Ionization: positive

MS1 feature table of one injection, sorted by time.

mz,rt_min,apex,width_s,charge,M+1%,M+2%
141.959,6.81,4.2e1,3,-,-,-
171.989,6.81,1.6e1,16,-,-,-
184.982,6.81,1.4e1,6,-,-,-
186.958,6.82,5.1e1,3,-,-,-
158.001,6.82,1.6e1,6,-,-,-
159.969,6.82,1.5e1,5,-,-,-
139.983,6.83,1.8e1,4,-,-,-
145.928,6.84,1.5e1,4,-,-,-
111.980,6.85,2.2e1,5,-,-,-
100.506,6.85,1.9e1,18,-,-,-
112.953,6.88,1.3e1,3,-,-,-
114.968,6.88,1.5e1,5,-,-,-
130.964,6.94,7.0e1,47,-,-,-
128.947,6.95,5.0e1,7,-,-,-
111.983,6.95,2.2e1,11,-,-,-
115.964,6.96,1.8e1,5,-,-,-
154.984,6.98,1.8e1,5,-,-,-
158.001,6.98,1.6e1,13,-,-,-
139.979,6.98,1.6e1,5,-,-,-
145.930,6.99,1.9e1,6,-,-,-
159.962,7.00,1.4e1,7,-,-,-
497.138,7.03,6.9e1,5,-,-,-
110.016,7.04,2.2e1,2,-,-,-
130.967,7.06,6.4e1,7,-,-,-
330.067,7.09,2.0e1,4,-,-,-
258.885,7.09,1.3e1,6,-,-,-
645.282,7.10,2.4e1,5,-,-,-
549.129,7.10,1.8e1,5,-,-,-
529.147,7.11,2.1e1,3,-,-,-
186.954,7.12,4.4e1,3,-,-,-
115.965,7.14,2.0e1,6,-,-,-
360.267,7.15,5.2e1,5,-,-,-
149.128,7.15,4.9e1,5,-,-,-
387.141,7.15,2.7e1,4,-,-,-
385.144,7.16,5.7e1,5,-,-,-
365.137,7.16,5.4e1,5,-,-,-
713.361,7.16,5.2e1,3,1,45,-
159.113,7.16,2.7e1,3,-,-,-
311.210,7.16,2.6e1,4,-,-,-
111.981,7.16,2.2e1,3,-,-,-
235.166,7.16,2.0e1,3,-,-,-
307.077,7.17,3.6e1,3,-,-,-
374.281,7.17,2.5e1,5,-,-,-
266.056,7.18,6.1e1,5,-,-,-
135.114,7.18,1.9e1,6,-,-,-
133.094,7.18,1.7e1,4,-,-,-
557.156,7.19,2.7e1,4,-,-,-
497.140,7.20,4.6e1,6,-,-,-
115.961,7.20,1.7e1,7,-,-,-
157.998,7.20,1.5e1,7,-,-,-
110.016,7.23,2.2e1,17,-,-,-
115.966,7.23,2.0e1,3,-,-,-
111.983,7.24,2.4e1,5,-,-,-
258.888,7.24,1.3e1,4,-,-,-
617.282,7.25,1.2e1,4,-,-,-
184.985,7.27,1.4e1,7,-,-,-
145.925,7.27,1.2e1,2,-,-,-
141.954,7.28,3.6e1,4,-,-,-
659.129,7.28,1.7e1,5,-,-,-
139.984,7.30,2.1e1,3,-,-,-
114.967,7.31,1.2e1,4,-,-,-
1461.579,7.33,1.2e1,5,-,-,-
110.014,7.35,2.3e1,7,-,-,-
100.507,7.35,2.0e1,25,-,-,-
111.980,7.36,2.4e1,5,-,-,-
145.926,7.36,2.0e1,3,-,-,-
156.969,7.37,1.6e1,4,-,-,-
143.956,7.37,1.3e1,12,-,-,-
112.960,7.37,1.6e1,4,-,-,-
141.958,7.38,4.7e1,8,-,-,-
186.953,7.41,5.4e1,10,-,-,-
231.044,7.42,1.3e1,4,-,-,-
115.959,7.42,1.4e1,5,-,-,-
126.965,7.43,1.1e1,5,-,-,-
111.979,7.45,2.6e1,9,-,-,-
139.989,7.45,1.9e1,4,-,-,-
159.959,7.45,1.5e1,6,-,-,-
186.956,7.47,5.1e1,5,-,-,-
169.979,7.47,1.8e1,8,-,-,-
112.955,7.47,1.6e1,7,-,-,-
110.015,7.48,2.6e1,21,-,-,-
115.963,7.48,1.8e1,16,-,-,-
112.013,7.48,3.8e1,57,-,-,-
157.996,7.49,1.5e1,7,-,-,-
324.076,7.51,1.6e1,3,-,-,-
323.078,7.52,5.5e1,3,-,-,-
112.516,7.52,1.4e1,5,-,-,-
183.140,7.52,1.1e1,3,-,-,-
165.124,7.53,6.4e1,5,-,-,-
147.113,7.53,4.7e1,5,-,-,-
145.922,7.53,1.2e1,7,-,-,-
130.964,7.53,6.2e1,15,-,-,-
117.936,7.53,1.4e1,3,-,-,-
683.459,7.57,3.6e1,4,-,-,-
385.160,7.58,6.3e1,4,-,-,-
149.129,7.58,5.2e1,5,-,-,-
612.284,7.58,4.6e1,5,-,-,-
719.390,7.58,2.1e1,6,-,-,-
307.081,7.59,7.6e1,6,-,-,-
362.284,7.59,3.8e1,5,-,-,-
177.124,7.59,3.4e1,4,-,-,-
376.300,7.59,2.5e1,6,-,-,-
213.139,7.59,2.1e1,4,-,-,-
283.057,7.59,1.4e1,3,-,-,-
151.110,7.59,1.2e1,4,-,-,-
167.144,7.59,1.2e1,5,-,-,-
267.064,7.60,3.2e1,5,-,-,-
389.160,7.60,2.1e1,4,-,-,-
366.142,7.61,6.1e1,4,-,-,-
128.952,7.61,4.8e1,5,-,-,-
716.392,7.61,2.7e1,4,-,-,-
133.098,7.61,1.4e1,2,-,-,-
278.212,7.62,3.2e1,5,-,-,-
112.015,7.62,3.0e1,13,-,-,-
369.187,7.62,2.4e1,5,-,-,-
115.965,7.62,1.7e1,7,-,-,-
111.518,7.64,1.3e1,5,-,-,-
165.127,7.64,2.2e1,5,-,-,-
107.084,7.66,1.7e1,5,-,-,-
162.133,7.67,7.5e1,7,-,-,-
133.100,7.67,5.2e1,5,-,-,-
139.990,7.67,1.5e1,5,-,-,-
137.131,7.68,5.4e1,5,-,-,-
750.291,7.68,4.1e1,3,-,-,-
121.098,7.68,3.9e1,7,-,-,-
167.142,7.68,2.4e1,6,-,-,-
123.075,7.68,1.8e1,3,-,-,-
268.074,7.69,4.2e1,7,-,-,-
497.213,7.69,1.4e1,4,-,-,-
488.237,7.69,1.2e1,4,-,-,-
452.216,7.70,4.1e1,3,-,-,-
740.335,7.70,1.8e1,5,-,-,-
119.083,7.70,5.5e1,7,-,-,-
749.288,7.71,4.9e1,5,-,-,-
236.065,7.72,1.5e1,5,-,-,-
504.207,7.73,3.4e1,8,-,-,-
538.139,7.73,1.8e1,5,-,-,-
750.277,7.74,3.2e1,3,-,-,-
114.967,7.75,1.5e1,7,-,-,-
297.098,7.75,1.3e1,3,-,-,-
141.961,7.80,4.4e1,4,-,-,-
143.957,7.80,1.8e1,4,-,-,-
139.980,7.80,1.8e1,7,-,-,-
100.505,7.81,2.5e1,4,-,-,-
111.980,7.81,2.3e1,7,-,-,-
171.988,7.81,1.4e1,3,-,-,-
141.956,7.86,4.0e1,5,-,-,-
158.001,7.86,1.6e1,5,-,-,-
186.952,7.87,4.9e1,9,-,-,-
139.986,7.89,2.0e1,7,-,-,-
115.966,7.92,2.0e1,6,-,-,-
141.960,7.92,4.8e1,7,-,-,-
154.988,7.92,1.8e1,8,-,-,-
186.956,7.93,6.3e1,5,-,-,-
112.013,7.93,4.4e1,25,-,-,-
128.950,7.94,6.7e1,14,-,-,-
100.508,7.94,1.9e1,9,-,-,-
110.016,7.95,2.5e1,25,-,-,-
115.961,7.95,2.2e1,11,-,-,-
145.925,7.97,2.4e1,3,-,-,-
112.015,7.97,3.8e1,13,-,-,-
143.959,7.98,1.8e1,6,-,-,-
186.951,7.99,5.8e1,5,-,-,-
112.953,7.99,1.8e1,4,-,-,-
186.957,8.04,5.6e1,6,-,-,-
145.929,8.04,1.5e1,4,-,-,-
159.961,8.08,1.7e1,5,-,-,-
130.007,8.08,1.2e1,5,-,-,-
115.962,8.09,2.2e1,6,-,-,-
143.959,8.09,1.3e1,4,-,-,-
169.976,8.10,2.2e1,9,-,-,-
111.518,8.15,1.6e1,18,-,-,-
141.956,8.16,4.3e1,11,-,-,-
241.881,8.16,1.9e1,7,-,-,-
154.986,8.16,1.6e1,6,-,-,-
139.984,8.17,2.2e1,5,-,-,-
114.967,8.17,1.8e1,4,-,-,-
186.955,8.19,4.4e1,3,-,-,-
110.016,8.19,2.6e1,23,-,-,-
113.013,8.21,1.3e1,6,-,-,-
111.980,8.22,2.7e1,15,-,-,-
112.957,8.22,2.6e1,6,-,-,-
112.011,8.24,3.8e1,10,-,-,-
241.885,8.25,1.8e1,4,-,-,-
158.000,8.25,1.7e1,23,-,-,-
182.970,8.25,1.3e1,5,-,-,-
186.954,8.26,5.6e1,17,-,-,-
128.951,8.28,7.4e1,11,-,-,-
157.997,8.28,1.4e1,6,-,-,-
114.968,8.30,1.2e1,5,-,-,-
159.965,8.32,1.3e1,7,-,-,-
250.171,8.33,1.6e1,7,-,-,-
228.195,8.34,2.6e1,7,-,-,-
171.991,8.34,1.6e1,4,-,-,-
241.879,8.36,1.8e1,5,-,-,-
117.951,8.37,1.1e1,12,-,-,-
141.957,8.38,4.3e1,10,-,-,-
156.967,8.44,1.6e1,7,-,-,-
182.978,8.45,1.4e1,3,-,-,-
139.985,8.46,2.6e1,7,-,-,-
